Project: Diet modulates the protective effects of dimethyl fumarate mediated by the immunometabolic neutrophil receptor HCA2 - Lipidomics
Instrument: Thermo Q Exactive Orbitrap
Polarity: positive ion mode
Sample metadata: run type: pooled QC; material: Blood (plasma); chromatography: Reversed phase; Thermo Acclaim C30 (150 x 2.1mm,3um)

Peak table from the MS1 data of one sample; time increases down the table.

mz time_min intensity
1149.5915 15.13 2.9e5
822.6328 15.18 4.1e6
641.5867 15.18 3.9e6
804.5870 15.18 2.4e6
826.5681 15.18 1.4e6
601.5161 15.18 6.9e5
894.5594 15.18 4.4e5
836.6148 15.18 4.0e5
933.7159 15.18 3.3e5
962.5452 15.18 3.2e5
787.7887 15.18 2.7e5
1619.3278 15.24 7.1e6
668.5958 15.24 4.9e6
892.6803 15.24 4.2e6
1642.3396 15.24 3.7e6
659.5227 15.24 2.7e6
1645.3450 15.24 2.6e6
628.6033 15.24 2.4e6
839.6993 15.24 2.3e6
1648.3031 15.24 1.6e6
646.6133 15.24 1.2e6
1478.2726 15.24 7.6e5
648.6291 15.24 7.4e5
914.6605 15.24 7.0e5
861.6853 15.24 6.0e5
1469.1965 15.24 5.1e5
832.5816 15.24 5.0e5
1012.7368 15.24 5.0e5
1634.3084 15.24 4.7e5
1687.3118 15.24 3.9e5
862.6714 15.24 3.5e5
610.5934 15.24 2.9e5
630.6188 15.28 1.2e7
811.6866 15.28 1.1e7
669.5429 15.28 2.7e6
612.6083 15.28 1.8e6
1369.3856 15.28 1.1e6
890.6221 15.28 4.3e5
1495.2105 15.28 3.5e5
988.7365 15.28 3.3e5
685.5384 15.33 2.8e6
680.5836 15.33 1.5e6
1368.3850 15.33 7.6e5
1195.8426 15.33 5.0e5
1217.8244 15.33 4.8e5
774.6023 15.33 3.6e5
519.4416 15.33 3.4e5
996.7437 15.36 1.7e6
1018.7239 15.36 2.6e5
766.6570 15.45 1.4e7
784.6680 15.45 1.1e7
758.6074 15.45 6.6e6
529.4623 15.45 4.2e6
671.5233 15.45 2.7e6
617.5876 15.45 2.3e6
666.5679 15.45 2.0e6
1590.3108 15.45 1.4e6
780.5896 15.45 1.4e6
569.4547 15.45 1.1e6
586.5928 15.45 9.8e5
802.5723 15.45 8.3e5
545.4572 15.45 7.0e5
473.3993 15.45 6.3e5
874.6329 15.45 5.4e5
602.5881 15.45 5.2e5
694.5984 15.45 5.0e5
546.4626 15.45 4.9e5
555.5816 15.45 4.7e5
870.5585 15.45 3.3e5
620.5984 15.45 2.7e5
866.6641 15.49 6.3e6
604.6035 15.49 5.5e6
970.7275 15.49 3.0e6
992.7097 15.49 4.4e5
622.6141 15.49 3.4e5
605.5122 15.49 3.0e5
1010.6128 15.49 2.7e5
906.2608 15.55 7.1e6
868.6793 15.55 4.0e6
850.6687 15.55 3.4e6
903.6559 15.55 3.3e6
695.5595 15.55 1.2e6
971.6443 15.55 1.1e6
888.6460 15.55 1.1e6
654.6405 15.55 1.0e6
631.5283 15.55 7.4e5
1039.6312 15.55 6.8e5
890.6616 15.55 6.7e5
872.6516 15.55 5.6e5
1107.6189 15.55 4.6e5
669.6216 15.55 3.9e5
690.6042 15.55 3.5e5
956.6346 15.55 2.8e5
851.6412 15.55 2.5e5
657.5439 15.59 5.6e5
864.6859 15.59 5.4e5
893.6271 15.59 3.1e5
1175.6077 15.59 2.5e5
562.5201 15.59 2.5e5
647.5208 15.63 1.5e6
827.6718 15.63 1.1e6
900.6862 15.63 4.9e5
685.4376 15.66 6.6e5
1079.9007 15.66 3.3e5
721.5750 15.66 2.5e5
935.7331 15.69 1.2e6
1498.9395 15.69 8.7e5
1520.9206 15.69 4.9e5
1515.9669 15.69 4.0e5
711.5559 15.69 2.8e5
618.5812 15.71 3.6e5
688.6236 15.75 2.8e6
666.6416 15.75 2.4e6
808.6237 15.75 1.2e6
842.6651 15.80 7.1e6
827.7032 15.80 6.6e6
789.6867 15.80 3.2e6
849.6852 15.80 1.5e6
593.5999 15.80 1.2e6
972.7452 15.80 1.1e6
864.6469 15.80 9.2e5
811.6680 15.80 7.3e5
615.5818 15.80 6.6e5
946.7292 15.80 5.1e5
917.6741 15.80 3.9e5
648.6302 15.80 3.6e5
756.6166 15.80 3.1e5
932.6357 15.80 2.8e5
830.6051 15.80 2.8e5
832.6658 15.84 1.7e6
656.5974 15.84 1.4e6
784.6244 15.84 1.1e6
992.7641 15.84 5.2e5
616.6049 15.84 5.0e5
792.6727 15.84 4.9e5
752.6213 15.84 4.6e5
810.6864 15.84 3.8e5
634.6154 15.84 3.6e5
1014.7476 15.84 3.5e5
630.6202 15.84 3.3e5
727.4848 15.84 2.6e5
806.6073 15.84 2.6e5
705.5020 15.88 4.6e5
858.6396 15.88 3.4e5
619.6034 15.92 5.0e5
669.5443 15.92 3.3e5
662.6069 15.94 4.0e6
640.6250 15.94 3.4e6
622.6142 15.94 5.9e5
879.7042 15.94 4.2e5
840.6830 15.94 4.0e5
768.5901 15.94 2.5e5
833.7104 15.98 2.5e6
902.7011 15.98 1.2e6
846.7055 15.98 1.2e6
746.6068 15.98 9.7e5
804.6489 15.98 9.0e5
820.6635 15.98 8.8e5
874.6686 15.98 8.3e5
855.6934 15.98 7.4e5
1463.2842 15.98 6.6e5
889.6899 15.98 6.1e5
782.6075 15.98 4.3e5
677.5478 15.98 3.6e5
798.6832 15.98 3.6e5
924.6829 15.98 3.0e5
891.6546 16.03 6.8e6
959.6425 16.03 2.0e6
1027.6302 16.03 1.4e6
684.6507 16.03 1.4e6
1624.3454 16.03 1.2e6
1095.6182 16.03 1.0e6
908.6448 16.03 1.0e6
839.6387 16.03 7.7e5
1163.6056 16.03 6.2e5
881.6258 16.03 6.2e5
630.5800 16.03 6.1e5
905.6704 16.03 5.3e5
976.6311 16.03 4.6e5
1224.5059 16.03 4.6e5
824.1688 16.03 4.1e5
764.5923 16.03 4.0e5
1041.6449 16.03 4.0e5
1602.3599 16.03 3.9e5
973.6581 16.03 3.8e5
996.7407 16.03 3.7e5
808.6625 16.03 3.4e5
796.6236 16.03 3.4e5
1109.6334 16.03 3.3e5
1669.3683 16.03 3.3e5
733.5950 16.03 3.2e5
783.6735 16.03 3.1e5
1231.5936 16.03 3.0e5
1044.6197 16.03 2.8e5
949.6129 16.03 2.8e5
590.5878 16.03 2.7e5
1085.5868 16.03 2.7e5
1017.6015 16.03 2.6e5
1443.4031 16.08 8.8e5
830.6630 16.08 7.7e5
948.7430 16.08 6.5e5
964.7375 16.08 5.4e5
517.4618 16.08 3.0e5
797.6286 16.08 2.9e5
827.6712 16.13 4.2e5
829.2672 16.16 6.1e5
876.6824 16.18 1.4e6
832.6196 16.21 6.5e5
915.7056 16.24 1.2e6
669.6176 16.24 5.7e5
854.6006 16.24 3.9e5
890.6935 16.24 3.5e5
798.6808 16.28 7.1e6
618.6175 16.28 3.6e6
671.5572 16.28 3.1e6
810.6366 16.28 2.9e6
619.5258 16.28 1.8e6
737.5691 16.28 9.7e5
877.6869 16.28 8.5e5
888.6470 16.28 3.6e5
910.7541 16.28 3.3e5
780.6699 16.30 8.3e6
1258.0739 16.30 2.7e6
1310.1033 16.30 2.2e6
1459.2083 16.30 2.1e6
830.7057 16.30 2.0e6
668.6521 16.30 2.0e6
631.5643 16.30 1.8e6
850.6659 16.30 1.6e6
784.6200 16.30 1.4e6
666.6013 16.30 1.2e6
732.6138 16.30 9.9e5
579.5325 16.30 6.9e5
600.6059 16.30 6.2e5
875.7115 16.30 5.5e5
616.6020 16.30 4.8e5
650.6466 16.30 3.9e5
856.6167 16.30 3.9e5
909.7133 16.30 3.8e5
643.6020 16.30 3.2e5
772.6190 16.30 3.1e5
839.6727 16.30 3.0e5
884.7345 16.30 2.6e5
636.6294 16.30 2.5e5
1316.0565 16.35 5.0e6
1284.0894 16.35 4.8e6
605.5481 16.35 2.9e6
697.6063 16.35 2.9e6
834.6353 16.35 1.9e6
758.6039 16.35 1.8e6
1301.2468 16.35 1.2e6
880.6733 16.35 1.2e6
797.5089 16.35 8.4e5
698.6285 16.35 8.1e5
933.4852 16.35 7.8e5
325.0164 16.35 7.2e5
719.4941 16.35 6.5e5
325.2672 16.35 5.4e5
1300.2884 16.35 5.3e5
947.5016 16.35 3.6e5
802.5678 16.35 3.5e5
773.5493 16.35 3.4e5
339.2878 16.35 3.1e5
684.6112 16.39 1.2e7
411.3455 16.39 6.4e6
878.6974 16.39 5.7e6
729.5231 16.39 3.5e6
827.6985 16.39 2.8e6
656.5360 16.39 2.8e6
776.6506 16.39 2.7e6
645.5427 16.39 2.5e6
698.6009 16.39 1.9e6
661.4891 16.39 1.7e6
640.5852 16.39 1.5e6
1299.9224 16.39 1.4e6
865.4969 16.39 1.1e6
746.5112 16.39 1.1e6
1368.0689 16.39 9.1e5
661.4604 16.39 6.5e5
786.6344 16.39 6.2e5
699.6342 16.39 6.1e5
900.6778 16.39 5.8e5
1001.4702 16.39 4.6e5
661.6103 16.39 4.3e5
712.6438 16.39 4.0e5
645.6157 16.39 3.9e5
879.5142 16.39 3.7e5
882.4891 16.39 3.3e5
798.6351 16.39 2.5e5
808.6194 16.44 2.6e6
1216.0639 16.44 2.0e6
1242.0772 16.44 1.1e6
603.5310 16.44 6.9e5
998.7559 16.44 6.3e5
802.6660 16.48 8.7e6
1326.0997 16.48 5.5e6
981.2775 16.48 4.3e6
980.2770 16.48 4.1e6
465.3932 16.48 1.5e6
577.5162 16.48 1.4e6
576.5345 16.48 1.2e6
493.4243 16.48 9.9e5
429.3720 16.48 8.9e5
913.6884 16.48 5.7e5
830.6014 16.48 5.4e5
908.7331 16.48 4.4e5
974.7506 16.48 4.2e5
1309.1595 16.53 1.3e7
682.5972 16.53 1.2e7
836.6508 16.53 1.1e6
824.6457 16.53 8.5e5
1022.7575 16.53 7.1e5
754.6547 16.53 2.5e5
687.5529 16.57 1.3e7
648.6293 16.57 1.2e7
760.6208 16.57 4.4e6
1335.1748 16.57 3.8e6
1318.2330 16.57 3.3e6
612.6076 16.57 2.9e6
495.4407 16.57 2.6e6
841.7164 16.57 2.0e6
521.4566 16.57 1.9e6
856.6756 16.57 1.6e6
619.6023 16.57 1.4e6
703.5272 16.57 1.2e6
782.6037 16.57 1.2e6
804.5860 16.57 7.8e5
686.5846 16.57 7.7e5
383.3150 16.57 5.6e5
264.2682 16.57 3.9e5
706.6813 16.57 3.8e5
711.6300 16.57 3.5e5
863.7007 16.57 3.3e5
1225.1390 16.57 3.3e5
872.5727 16.57 3.0e5
697.5742 16.57 3.0e5
1197.8455 16.57 2.7e5
723.6238 16.57 2.6e5
749.5479 16.62 3.9e6
744.5925 16.62 1.8e6
727.5662 16.62 1.7e6
803.7008 16.62 1.2e6
810.6818 16.62 5.0e5
825.6879 16.62 2.6e5
852.6833 16.65 6.4e6
1352.1173 16.65 6.9e5
713.5688 16.67 1.1e7
654.6395 16.67 3.1e6
676.6211 16.67 3.0e6
729.5432 16.67 1.2e6
1517.4209 16.67 9.5e5
1516.4213 16.67 6.0e5
784.6208 16.67 4.5e5
736.6455 16.67 4.2e5
1000.7693 16.67 4.2e5
1378.1324 16.67 3.2e5
644.5947 16.73 1.4e7
604.6021 16.73 9.4e6
708.6135 16.73 8.7e6
622.6129 16.73 4.9e6
854.6971 16.73 3.0e6
870.6938 16.73 2.1e6
810.6384 16.73 2.0e6
519.4405 16.73 1.6e6
937.7450 16.73 1.4e6
911.7292 16.73 1.1e6
874.6661 16.73 1.0e6
586.5911 16.73 9.9e5
491.4091 16.73 9.9e5
1283.1451 16.73 8.7e5
636.6281 16.73 5.6e5
892.6731 16.73 3.7e5
832.6187 16.73 3.6e5
905.7168 16.73 3.3e5
660.5674 16.73 2.9e5
905.6690 16.78 1.3e7
1652.3734 16.78 7.1e6
973.6567 16.78 3.7e6
1630.3901 16.78 2.7e6
912.7672 16.78 2.5e6
1041.6444 16.78 2.2e6
818.6633 16.78 2.0e6
922.6587 16.78 1.7e6
1732.4127 16.78 1.6e6
838.1827 16.78 1.6e6
853.6534 16.78 1.5e6
1109.6324 16.78 1.4e6
1245.0268 16.78 1.4e6
919.6874 16.78 1.2e6
1491.3139 16.78 1.2e6
1720.3578 16.78 1.1e6
1024.7714 16.78 1.1e6
1279.0225 16.78 1.1e6
778.6079 16.78 9.5e5
1177.6202 16.78 7.6e5
866.6597 16.78 7.6e5
1055.6603 16.78 6.7e5
987.6746 16.78 5.9e5
1313.0163 16.78 5.5e5
963.6275 16.78 5.5e5
